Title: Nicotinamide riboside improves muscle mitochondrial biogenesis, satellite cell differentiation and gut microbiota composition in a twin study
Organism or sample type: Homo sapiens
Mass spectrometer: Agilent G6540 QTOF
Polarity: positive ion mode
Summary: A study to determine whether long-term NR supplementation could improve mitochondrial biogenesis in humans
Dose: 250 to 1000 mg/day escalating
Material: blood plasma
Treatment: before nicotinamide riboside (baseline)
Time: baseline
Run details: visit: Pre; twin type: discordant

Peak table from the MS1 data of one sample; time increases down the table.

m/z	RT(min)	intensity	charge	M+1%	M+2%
703.544	11.60	4.7e2	-	-	-
206.141	11.60	4.5e2	-	-	-
172.134	11.60	3.8e2	-	-	-
146.061	11.60	3.7e2	-	-	-
546.488	11.61	6.5e2	-	-	-
334.307	11.61	6.4e2	-	-	-
746.562	11.61	6.1e2	-	-	-
209.164	11.62	5.9e2	-	-	-
406.203	11.62	5.4e2	-	-	-
216.196	11.62	5.4e2	-	-	-
173.958	11.62	5.0e2	-	-	-
147.092	11.62	4.8e2	-	-	-
454.379	11.62	4.6e2	-	-	-
476.303	11.62	4.1e2	-	-	-
536.607	11.62	3.8e2	-	-	-
230.175	11.63	7.2e2	-	-	-
358.091	11.63	7.2e2	-	-	-
279.157	11.63	6.2e2	-	-	-
243.134	11.63	5.7e2	-	-	-
178.161	11.63	4.9e2	-	-	-
298.828	11.63	4.8e2	-	-	-
277.861	11.63	4.7e2	-	-	-
392.291	11.63	4.5e2	-	-	-
146.081	11.63	4.2e2	-	-	-
149.023	11.64	5.2e2	-	-	-
127.087	11.64	5.2e2	-	-	-
125.071	11.64	4.9e2	-	-	-
128.107	11.64	4.7e2	-	-	-
198.185	11.64	4.3e2	-	-	-
228.160	11.64	4.2e2	-	-	-
716.548	11.64	4.1e2	-	-	-
194.151	11.64	4.0e2	-	-	-
110.059	11.64	3.6e2	-	-	-
169.086	11.65	6.3e2	-	-	-
318.025	11.65	5.2e2	-	-	-
169.131	11.65	4.7e2	-	-	-
137.070	11.65	4.5e2	-	-	-
211.170	11.65	4.4e2	-	-	-
223.214	11.66	5.3e2	-	-	-
225.196	11.66	4.5e2	-	-	-
163.131	11.66	3.9e2	-	-	-
396.332	11.67	4.9e2	-	-	-
122.058	11.67	4.8e2	-	-	-
227.210	11.67	4.6e2	-	-	-
364.308	11.68	7.2e2	-	-	-
184.985	11.68	4.5e2	-	-	-
454.862	11.68	4.1e2	-	-	-
303.136	11.68	3.8e2	-	-	-
711.210	11.68	3.6e2	-	-	-
234.097	11.69	7.1e2	-	-	-
453.345	11.69	5.3e2	-	-	-
252.124	11.69	4.0e2	-	-	-
452.355	11.69	3.9e2	-	-	-
240.197	11.70	5.1e2	-	-	-
297.246	11.70	4.9e2	-	-	-
135.066	11.70	4.8e2	-	-	-
432.282	11.70	4.5e2	-	-	-
185.165	11.70	3.8e2	-	-	-
170.961	11.71	7.0e2	-	-	-
308.858	11.71	5.4e2	-	-	-
145.076	11.71	4.7e2	-	-	-
142.962	11.71	4.3e2	-	-	-
372.347	11.71	4.1e2	-	-	-
258.206	11.71	3.6e2	-	-	-
337.324	11.72	6.6e2	-	-	-
354.336	11.72	6.0e2	-	-	-
213.983	11.72	4.0e2	-	-	-
111.055	11.72	3.7e2	-	-	-
245.192	11.72	3.7e2	-	-	-
171.149	11.73	5.5e2	-	-	-
462.321	11.73	5.2e2	-	-	-
198.159	11.73	4.9e2	-	-	-
216.196	11.73	4.3e2	-	-	-
211.170	11.73	4.1e2	-	-	-
214.180	11.74	6.6e2	-	-	-
290.286	11.74	5.3e2	-	-	-
347.314	11.74	5.0e2	-	-	-
255.209	11.74	4.8e2	-	-	-
484.406	11.74	4.7e2	-	-	-
150.075	11.74	4.3e2	-	-	-
334.309	11.75	7.0e2	-	-	-
224.132	11.75	6.2e2	-	-	-
167.012	11.75	5.5e2	-	-	-
256.227	11.75	4.4e2	-	-	-
123.055	11.75	3.8e2	-	-	-
142.121	11.76	5.3e2	-	-	-
230.177	11.76	4.9e2	-	-	-
149.023	11.76	4.5e2	-	-	-
126.110	11.76	3.6e2	-	-	-
243.134	11.77	5.2e2	-	-	-
163.129	11.77	3.8e2	-	-	-
352.321	11.78	5.7e2	-	-	-
442.338	11.78	5.0e2	-	-	-
130.087	11.78	4.1e2	-	-	-
139.963	11.79	5.7e2	-	-	-
454.372	11.79	5.6e2	-	-	-
196.150	11.79	5.5e2	-	-	-
251.247	11.79	3.6e2	-	-	-
283.177	11.80	5.4e2	-	-	-
508.543	11.80	4.2e2	-	-	-
197.154	11.80	3.7e2	-	-	-
277.199	11.81	7.0e2	-	-	-
152.118	11.81	5.9e2	-	-	-
170.155	11.81	5.1e2	-	-	-
208.134	11.81	4.7e2	-	-	-
89.059	11.81	4.5e2	-	-	-
128.117	11.81	4.3e2	-	-	-
198.185	11.81	4.2e2	-	-	-
228.161	11.81	4.1e2	-	-	-
85.075	11.81	3.6e2	-	-	-
676.677	11.81	3.6e2	-	-	-
396.329	11.82	6.8e2	-	-	-
386.873	11.82	6.7e2	-	-	-
257.223	11.82	6.5e2	-	-	-
279.157	11.82	5.9e2	-	-	-
223.218	11.83	4.8e2	-	-	-
200.165	11.84	6.5e2	-	-	-
196.126	11.84	5.9e2	-	-	-
208.169	11.84	5.4e2	-	-	-
209.200	11.84	4.9e2	-	-	-
131.961	11.84	4.1e2	-	-	-
622.030	11.84	3.6e2	-	-	-
440.385	11.85	5.3e2	-	-	-
209.163	11.85	5.1e2	-	-	-
141.102	11.85	4.8e2	-	-	-
210.164	11.85	4.3e2	-	-	-
133.075	11.85	4.3e2	-	-	-
135.065	11.85	4.1e2	-	-	-
616.486	11.85	4.1e2	-	-	-
138.101	11.86	7.0e2	-	-	-
230.175	11.86	6.5e2	-	-	-
528.429	11.86	6.2e2	-	-	-
115.074	11.86	5.7e2	-	-	-
289.291	11.87	7.5e2	-	-	-
111.055	11.87	5.1e2	-	-	-
125.070	11.87	4.4e2	-	-	-
64.927	11.87	3.9e2	-	-	-
563.467	11.87	3.8e2	-	-	-
392.343	11.87	3.7e2	-	-	-
226.123	11.88	4.3e2	-	-	-
388.871	11.88	3.8e2	-	-	-
327.201	11.88	3.6e2	-	-	-
337.321	11.89	6.5e2	-	-	-
318.887	11.89	5.5e2	-	-	-
440.356	11.89	5.4e2	-	-	-
243.135	11.89	5.2e2	-	-	-
123.054	11.89	4.9e2	-	-	-
268.140	11.89	4.0e2	-	-	-
166.123	11.90	4.7e2	-	-	-
298.347	11.90	4.4e2	-	-	-
356.077	11.91	7.1e2	-	-	-
111.091	11.91	6.2e2	-	-	-
277.858	11.91	6.1e2	-	-	-
224.128	11.91	6.1e2	-	-	-
173.958	11.91	5.5e2	-	-	-
182.135	11.91	5.3e2	-	-	-
167.117	11.91	4.8e2	-	-	-
244.263	11.91	4.3e2	-	-	-
88.931	11.91	4.3e2	-	-	-
195.183	11.91	4.1e2	-	-	-
528.407	11.91	3.6e2	-	-	-
394.316	11.92	6.2e2	-	-	-
388.253	11.92	6.0e2	-	-	-
365.342	11.92	5.6e2	-	-	-
347.314	11.92	5.4e2	-	-	-
364.306	11.92	5.2e2	-	-	-
142.961	11.92	5.0e2	-	-	-
536.609	11.92	4.7e2	-	-	-
288.252	11.92	3.9e2	-	-	-
124.039	11.92	3.7e2	-	-	-
172.168	11.93	5.5e2	-	-	-
228.231	11.93	5.1e2	-	-	-
243.206	11.94	6.4e2	-	-	-
131.162	11.94	5.8e2	-	-	-
408.332	11.94	5.4e2	-	-	-
172.098	11.94	5.2e2	-	-	-
112.039	11.94	4.7e2	-	-	-
508.544	11.94	4.4e2	-	-	-
298.310	11.94	4.1e2	-	-	-
143.081	11.94	3.7e2	-	-	-
185.163	11.95	6.8e2	-	-	-
156.138	11.95	5.7e2	-	-	-
199.181	11.95	5.3e2	-	-	-
679.512	11.95	4.9e2	-	-	-
237.170	11.95	4.8e2	-	-	-
376.844	11.95	4.2e2	-	-	-
326.341	11.95	4.1e2	-	-	-
327.205	11.95	3.8e2	-	-	-
152.118	11.96	6.1e2	-	-	-
310.852	11.96	5.4e2	-	-	-
234.099	11.97	7.8e2	-	-	-
280.237	11.97	5.8e2	-	-	-
277.862	11.97	5.8e2	-	-	-
235.131	11.97	5.2e2	-	-	-
572.459	11.97	4.7e2	-	-	-
372.348	11.97	4.1e2	-	-	-
101.060	11.97	3.7e2	-	-	-
213.197	11.98	6.4e2	-	-	-
245.194	11.98	5.7e2	-	-	-
454.378	11.98	4.9e2	-	-	-
